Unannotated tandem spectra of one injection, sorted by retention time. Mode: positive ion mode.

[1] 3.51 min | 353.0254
353.0263[100.00] 265.0475[21.92] 309.0373[20.48] 317.0566[15.89] 183.9899[15.50] 96.9575[13.12] 165.9792[9.16] 186.0056[9.06] 134.9981[8.17] 167.9946[7.90] 308.9007[6.54] 266.7037[6.32] 316.0244[5.66] 94.9418[5.42] 83.0333[5.40] 126.8408[5.38] 67.0754[4.87] 77.8720[4.61]

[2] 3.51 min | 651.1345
315.0802[100.00] 359.0450[40.58] 316.0833[11.18] 269.0492[6.80] 91.8918[5.65] 204.0250[3.92] 360.0479[3.66] 320.2461[2.99] 91.8893[2.96] 227.1445[2.76] 235.8080[2.74] 576.0090[2.73] 291.1350[2.64] 255.0341[2.60] 196.0859[2.43] 259.9795[2.35]

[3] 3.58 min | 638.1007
160.0606[100.00] 293.0981[71.19] 132.0657[29.96] 294.1010[12.48] 161.0636[7.08] 135.9813[6.32] 416.7008[5.39] 158.8736[5.13] 359.6825[4.83] 123.8488[4.79] 202.8008[4.76] 75.9391[4.68] 170.0106[4.41] 66.0110[4.29]

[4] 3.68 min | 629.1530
337.0626[100.00] 315.0799[16.63] 338.0663[10.84] 204.0248[4.17] 279.0568[3.13] 203.0775[2.79] 221.0875[2.51] 316.0845[2.50] 247.0670[2.36]

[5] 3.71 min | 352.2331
309.0373[100.00] 193.0866[90.38] 265.0475[83.35] 96.9575[71.00] 239.0920[67.87] 183.9899[56.45] 317.0568[50.44] 113.0601[48.75] 167.9945[47.41] 251.0093[44.12] 97.0651[43.85] 239.0676[40.87] 165.9792[35.08] 111.0806[33.81] 327.0483[33.69] 324.8239[32.10] 101.0601[30.44] 65.0137[29.25]

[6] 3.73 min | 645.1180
353.0260[100.00] 354.0316[20.97] 91.8914[10.91] 309.0358[8.07] 467.2683[6.89] 92.9385[6.38] 318.0647[6.11] 230.8082[5.92] 151.9673[5.62] 118.8820[5.10] 62.9797[4.62]

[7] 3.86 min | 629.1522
337.0623[100.00] 315.0803[23.24] 338.0660[12.32] 204.0250[6.79] 247.0665[3.40] 337.0834[3.27] 279.0570[3.21] 160.0605[3.07] 233.0511[2.09] 316.0826[2.05] 511.0891[2.02]

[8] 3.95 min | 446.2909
446.2905[100.00] 176.1024[5.51] 91.8902[5.43] 297.9648[5.31] 421.4019[5.09] 243.8240[5.08] 370.9387[5.00] 304.2253[4.99] 308.1660[4.87] 115.0757[4.70] 175.8884[4.68] 200.9767[4.58] 63.9740[4.14]

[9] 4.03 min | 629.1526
337.0625[100.00] 315.0801[18.82] 338.0661[12.94] 204.0250[5.71] 203.0776[3.74] 316.0818[2.76] 561.1188[2.60] 217.0556[2.49] 279.0568[2.42] 427.4762[2.23] 132.0037[2.03] 193.9187[2.01]

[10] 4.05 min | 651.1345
315.0801[100.00] 359.0448[40.72] 316.0834[11.69] 70.0655[6.88] 562.2194[3.25] 512.8548[3.24] 477.5610[3.22] 344.6825[3.19] 276.0611[3.02] 269.0488[2.83] 128.8649[2.79]

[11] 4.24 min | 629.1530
337.0627[100.00] 315.0804[20.06] 338.0657[12.30] 204.0249[6.76] 279.0561[5.52] 203.0776[3.54] 316.0843[2.86] 624.5372[2.80] 171.7869[2.69] 107.9511[2.47] 579.6166[2.46] 567.8170[2.43] 465.1050[2.42] 91.8909[2.37]

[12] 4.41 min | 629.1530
337.0625[100.00] 315.0804[19.51] 338.0659[16.11] 204.0246[8.15] 279.0572[4.14] 160.0606[3.42] 316.0841[3.42] 399.3699[3.40] 573.1155[3.14] 341.0253[3.09] 247.0675[3.00] 156.0043[2.98] 177.1024[2.71] 126.9036[2.70] 132.0548[2.62] 51.9856[2.24]

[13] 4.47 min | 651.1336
315.0802[100.00] 359.0447[45.48] 316.0837[12.74] 269.0496[6.06] 287.0594[5.23] 336.1561[5.12] 160.1133[5.02] 482.1101[4.78] 177.2293[4.27] 76.8979[3.93] 112.0996[3.67]

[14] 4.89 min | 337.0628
337.0624[100.00] 204.0248[16.66] 279.0561[11.72] 132.0036[10.06] 203.0773[9.04] 175.0454[7.39] 80.9481[5.00] 178.0093[4.73] 247.0672[4.01] 265.0652[3.82] 221.0882[3.72] 217.0564[3.60] 261.0469[2.90] 233.0512[2.50] 146.0193[2.14] 138.0531[2.07] 164.0293[2.04] 91.8920[2.00]

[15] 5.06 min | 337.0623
337.0625[100.00] 204.0248[27.49] 279.0565[14.83] 132.0036[12.66] 203.0775[9.74] 80.9482[6.27] 217.0564[5.90] 233.0513[5.88] 247.0669[5.30] 178.0090[5.19] 175.0453[4.94] 138.0531[3.50] 221.0871[3.35] 62.9821[2.82] 91.8916[2.73] 90.9768[2.70] 303.2279[2.46] 120.0206[2.31]

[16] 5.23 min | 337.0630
337.0625[100.00] 204.0246[21.89] 279.0565[15.88] 132.0035[15.64] 203.0774[9.13] 175.0462[7.31] 233.0519[6.72] 138.0531[6.12] 80.9480[5.27] 261.0460[5.12] 247.0669[4.57] 146.0195[3.98] 221.0883[3.91] 123.0809[3.29] 91.8918[3.23] 82.9451[3.13] 209.0789[3.00] 91.8892[2.88]

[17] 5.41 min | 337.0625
337.0625[100.00] 204.0248[33.91] 279.0572[15.61] 203.0773[12.98] 80.9481[10.03] 132.0037[9.50] 91.8910[8.44] 178.0091[8.31] 221.0878[7.51] 261.0461[7.02] 138.0529[5.83] 146.0190[5.52] 217.0568[5.31] 175.0456[5.25] 90.9768[5.05] 271.1264[4.10] 73.9445[4.05] 247.8592[3.85]

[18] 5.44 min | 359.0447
359.0451[100.00] 269.0488[37.45] 287.0593[20.30] 90.9767[19.02] 204.0250[13.13] 199.9913[12.02] 301.0390[9.50] 91.8904[9.44] 226.0064[8.46] 146.0192[7.97] 109.0646[7.78] 137.0963[7.31] 274.8469[6.87] 320.3880[6.65] 262.7766[6.20] 217.1576[6.13]

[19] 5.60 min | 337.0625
337.0624[100.00] 204.0244[23.71] 80.9482[12.84] 279.0573[12.74] 203.0776[8.77] 138.0531[8.29] 90.9769[7.21] 123.0810[6.18] 247.0673[6.12] 175.0455[5.98] 132.0040[5.64] 82.9451[5.29] 233.0514[4.34] 222.8383[3.96] 178.0092[3.83] 243.1271[3.70] 171.1070[3.67] 162.0699[3.38]

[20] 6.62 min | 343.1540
163.0755[100.00] 105.0337[79.74] 112.0998[12.37] 164.0790[8.73] 300.0247[6.30] 80.9480[5.74] 106.0371[5.29] 90.9767[3.09] 89.0600[2.13]

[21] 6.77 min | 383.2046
383.2042[100.00] 90.9766[27.29] 112.0999[9.21] 184.8898[6.99] 323.2228[6.54] 302.0197[6.45] 274.8000[6.20]

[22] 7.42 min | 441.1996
373.2119[100.00] 90.9768[22.88] 374.2156[16.37] 158.9644[11.22] 184.8895[8.65] 80.9482[7.21] 401.2653[6.99] 395.8404[6.30] 239.1485[6.23] 243.2605[5.58] 149.0234[5.40] 238.9081[5.04] 304.6682[5.04] 109.1016[4.91] 291.8501[4.91] 123.0810[4.71] 104.9812[4.69] 84.8967[4.65]

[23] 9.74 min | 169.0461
146.0301[100.00] 118.0351[43.63] 84.9598[37.21] 88.9527[32.23] 136.0459[23.21] 164.0405[19.46] 86.9558[19.31] 128.0195[18.79] 169.0460[15.99] 86.9641[13.92] 147.0311[12.08] 102.9704[10.34] 85.9632[8.97] 106.9633[7.57] 120.9811[6.54] 122.9771[5.87] 109.0650[5.28] 148.0277[4.96]

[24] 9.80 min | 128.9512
87.0042[100.00] 113.9640[47.34] 96.0094[19.49] 86.0065[7.30] 77.9990[6.71] 110.0202[6.70] 88.9527[6.03] 98.0137[5.25] 112.9670[5.11] 111.9686[3.49]

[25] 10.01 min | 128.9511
87.0042[100.00] 113.9640[41.14] 96.0094[19.63] 88.9527[7.19] 110.0202[7.07] 86.0065[6.72] 77.9989[5.26] 97.0077[4.90] 87.0554[3.55] 111.9686[2.64] 120.0238[2.55] 98.0137[2.48] 112.9670[2.28] 84.0809[2.20] 100.0245[2.18]

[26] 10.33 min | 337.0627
337.0629[100.00] 132.0036[15.32] 317.0560[13.75] 204.0251[12.99] 215.0876[11.83] 197.0771[11.74] 217.0564[11.04] 221.0874[9.12] 220.7681[7.64] 233.0511[7.30] 141.9807[7.01] 62.0848[6.12] 63.9304[5.88] 51.0684[5.28]

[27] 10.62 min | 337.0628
337.0629[100.00] 204.0250[29.57] 267.0468[17.36] 279.0576[16.63] 215.0874[11.14] 132.0039[9.95] 317.0564[8.03] 197.0772[7.96] 311.0364[7.68] 203.0775[7.43] 233.0510[6.51] 175.0460[6.39] 221.0875[5.80] 138.0539[5.68] 247.0674[5.61] 135.8181[5.54] 217.0567[5.28] 205.1942[5.26]

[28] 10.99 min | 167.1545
84.9599[100.00] 167.1545[28.47] 102.9705[24.91] 120.9811[12.85] 143.9972[9.48] 125.9866[6.05] 109.0651[5.19] 128.0196[3.49]

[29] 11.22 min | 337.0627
337.0630[100.00] 204.0248[25.73] 279.0567[21.09] 203.0775[16.15] 267.0460[13.49] 215.0874[13.32] 247.0666[11.80] 197.0774[9.83] 146.0193[9.61] 317.0566[7.93] 138.0532[7.18] 233.1424[6.57] 329.7267[6.51] 71.0299[6.42] 214.9555[6.06] 305.8116[5.97] 270.1860[5.81] 181.0748[5.77]

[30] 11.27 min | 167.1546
84.9599[100.00] 102.9704[26.46] 167.1546[21.00] 120.9811[15.36] 143.9972[10.21] 125.9866[7.94] 109.0650[4.40] 128.0197[2.97] 146.0301[2.08] 56.9653[2.06]

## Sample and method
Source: Rattus norvegicus
Instrument: Q Exactive
Sex: female
Title: Nicotine Feeding Response Metabolomics
